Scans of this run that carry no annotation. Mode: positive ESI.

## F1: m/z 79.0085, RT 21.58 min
63.9979	100
61.0109	35
62.0187	8

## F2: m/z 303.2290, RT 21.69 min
303.2328	100
285.1487	79
285.2215	58
112.0007	54
95.0858	53
257.1547	50
157.9928	48
135.1174	43
51.0206	42
96.0815	41

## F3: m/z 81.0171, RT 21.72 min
81.0172	100
65.9938	63
63.0067	22
64.0145	5

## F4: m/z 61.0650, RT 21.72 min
61.0651	100
61.0110	55
61.0844	15
61.0399	5

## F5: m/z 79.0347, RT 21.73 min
63.9979	100
61.0109	34
62.0187	8

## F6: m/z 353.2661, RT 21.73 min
353.2665	100
209.8246	9
90.9767	8
62.9820	8
308.2962	7
209.8341	5
123.1169	5
177.8574	4
75.8903	4

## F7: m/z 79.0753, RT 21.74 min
63.9979	100
61.0109	34
62.0187	8

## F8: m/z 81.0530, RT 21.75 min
65.9937	100
63.0067	36
81.0529	31
64.0145	8

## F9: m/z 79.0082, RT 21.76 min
63.9979	100
61.0109	34
62.0187	8

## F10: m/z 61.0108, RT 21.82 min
61.0651	100
61.0109	65
61.0844	16
61.0400	5

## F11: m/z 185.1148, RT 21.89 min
185.1152	100
157.1014	10
139.0424	9
129.0186	9
63.0178	5
51.0309	4

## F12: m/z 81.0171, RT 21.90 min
81.0172	100
65.9937	61
63.0067	22
64.0145	5

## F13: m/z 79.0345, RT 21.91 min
63.9979	100
61.0109	34
62.0187	9

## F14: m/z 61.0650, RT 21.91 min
61.0651	100
61.0109	59
61.0844	16
61.0399	4

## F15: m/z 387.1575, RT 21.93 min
387.1581	100
207.0923	3
193.0650	1
327.1010	1
355.0713	1
62.9821	1
160.9400	1
68.0755	1
72.0438	1
342.3301	1

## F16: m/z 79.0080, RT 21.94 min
63.9979	100
61.0109	34
62.0187	8

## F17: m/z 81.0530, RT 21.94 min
65.9937	100
63.0067	35
81.0529	24
64.0145	8

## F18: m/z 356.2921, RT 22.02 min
207.1327	100
192.8017	27
114.9534	27
328.2568	26
115.9995	25
262.0493	24
350.7071	23

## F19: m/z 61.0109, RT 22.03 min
61.0651	100
61.0109	67
61.0844	17
61.0399	5

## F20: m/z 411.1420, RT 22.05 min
242.9549	100
198.9651	71
327.0487	56
411.1420	10
283.0589	6

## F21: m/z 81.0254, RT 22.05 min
65.9937	100
63.0067	35
64.0145	9

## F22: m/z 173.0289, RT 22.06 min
159.0134	100
173.0291	27
144.9978	9
130.9821	8
156.9978	6
116.9663	6

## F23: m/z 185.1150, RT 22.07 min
185.1154	100
139.0425	6
129.0185	5
99.9886	4
157.1016	4

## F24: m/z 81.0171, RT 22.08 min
81.0172	100
65.9937	62
63.0067	23
64.0145	5

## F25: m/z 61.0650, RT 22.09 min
61.0650	100
61.0109	66
61.0844	16
61.0399	4

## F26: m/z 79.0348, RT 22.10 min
63.9979	100
61.0109	34
62.0187	8

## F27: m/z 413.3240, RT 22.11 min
413.3241	100
301.1413	12
189.0162	5
171.0055	4
200.9608	1
329.0453	1
244.9508	1
223.1151	1
62.9818	1
395.2995	1

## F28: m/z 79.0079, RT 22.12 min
63.9979	100
61.0109	34
62.0187	9

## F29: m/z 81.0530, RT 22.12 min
65.9937	100
63.0067	35
81.0529	28
64.0145	9

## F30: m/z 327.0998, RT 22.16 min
327.1006	100
255.1572	1
215.0704	1
89.0599	1
198.9651	1
62.9819	1
242.9551	1

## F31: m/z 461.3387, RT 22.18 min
461.3396	100
389.2512	16
325.0844	7
325.2116	3
89.0599	2
389.2216	2
389.2143	1
79.0808	1
316.0190	1
94.8573	1

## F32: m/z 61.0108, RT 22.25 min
61.0651	100
61.0109	66
61.0844	16
61.0399	3

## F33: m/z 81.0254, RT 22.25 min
65.9937	100
63.0066	35
64.0145	9

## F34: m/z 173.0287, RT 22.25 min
159.0134	100
173.0291	28
144.9977	11
130.9821	10
156.9978	6
116.9665	5

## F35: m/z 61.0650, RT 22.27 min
61.0650	100
61.0109	83
61.0844	19
61.0398	4

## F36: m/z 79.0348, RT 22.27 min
63.9979	100
61.0109	34
62.0187	9

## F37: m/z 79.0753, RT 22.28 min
63.9979	100
61.0109	33
62.0187	8

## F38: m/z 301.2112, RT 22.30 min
301.2124	100
189.0159	3
69.0700	2
93.8767	1
67.8975	1
242.0931	1
192.9692	1
84.1204	1

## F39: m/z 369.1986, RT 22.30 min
301.2116	100
90.9768	21
369.2040	4

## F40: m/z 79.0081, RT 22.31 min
63.9979	100
61.0108	34
62.0187	9

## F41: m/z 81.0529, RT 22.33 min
65.9937	100
63.0066	35
81.0528	23
64.0145	9

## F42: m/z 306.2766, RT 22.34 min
306.1596	100
306.1765	18
306.2768	10
306.2034	9
306.2429	5

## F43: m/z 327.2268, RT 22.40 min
327.2299	100
89.0599	2
255.1573	2
62.9821	1
196.8877	1
141.1593	1
282.9764	1
150.8099	1
82.8919	1

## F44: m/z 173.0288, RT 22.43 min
159.0135	100
173.0292	28
144.9977	12
130.9820	10
156.9979	6
116.9665	5

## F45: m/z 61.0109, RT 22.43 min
61.0651	100
61.0109	78
61.0844	18
61.0399	4

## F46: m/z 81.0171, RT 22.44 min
81.0172	100
65.9937	61
63.0067	22
64.0145	5

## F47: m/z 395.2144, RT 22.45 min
327.1006	100
327.2274	93
90.9769	13

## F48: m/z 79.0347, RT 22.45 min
63.9979	100
61.0109	34
62.0187	8

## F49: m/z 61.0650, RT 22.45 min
61.0651	100
61.0109	92
61.0844	19
61.0399	4

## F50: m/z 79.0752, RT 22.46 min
63.9979	100
61.0109	34
62.0187	8

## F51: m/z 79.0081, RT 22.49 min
63.9979	100
61.0109	34
62.0187	8

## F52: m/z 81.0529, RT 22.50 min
65.9937	100
63.0067	35
81.0529	26
64.0145	8

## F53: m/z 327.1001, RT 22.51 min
327.1004	100
89.0597	1
210.0586	1
255.1576	1
133.0862	1
73.8972	1
309.1837	1
236.0264	1
96.8779	1
144.1045	1

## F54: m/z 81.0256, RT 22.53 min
65.9937	100
63.0067	36
64.0145	9

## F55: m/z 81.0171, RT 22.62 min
81.0171	100
65.9937	62
63.0066	22
64.0145	5

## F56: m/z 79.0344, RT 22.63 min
63.9979	100
61.0109	34
62.0187	9

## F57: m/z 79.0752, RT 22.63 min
63.9979	100
61.0108	34
62.0187	8

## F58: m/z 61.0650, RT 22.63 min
61.0651	100
61.0109	74
61.0844	20
61.0399	4

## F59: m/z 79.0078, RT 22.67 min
63.9979	100
61.0108	34
62.0187	8

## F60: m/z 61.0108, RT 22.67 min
61.0651	100
61.0109	48
61.0844	20
61.0399	4

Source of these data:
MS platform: Q Exactive HF
Study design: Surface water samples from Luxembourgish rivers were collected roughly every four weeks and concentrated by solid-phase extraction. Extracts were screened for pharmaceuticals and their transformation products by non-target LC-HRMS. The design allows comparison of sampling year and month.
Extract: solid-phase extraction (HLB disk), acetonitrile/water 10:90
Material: river surface water
Method: LC-HRMS Q Exactive HF, positive mode
Setting: river, Luxembourg monitoring
Data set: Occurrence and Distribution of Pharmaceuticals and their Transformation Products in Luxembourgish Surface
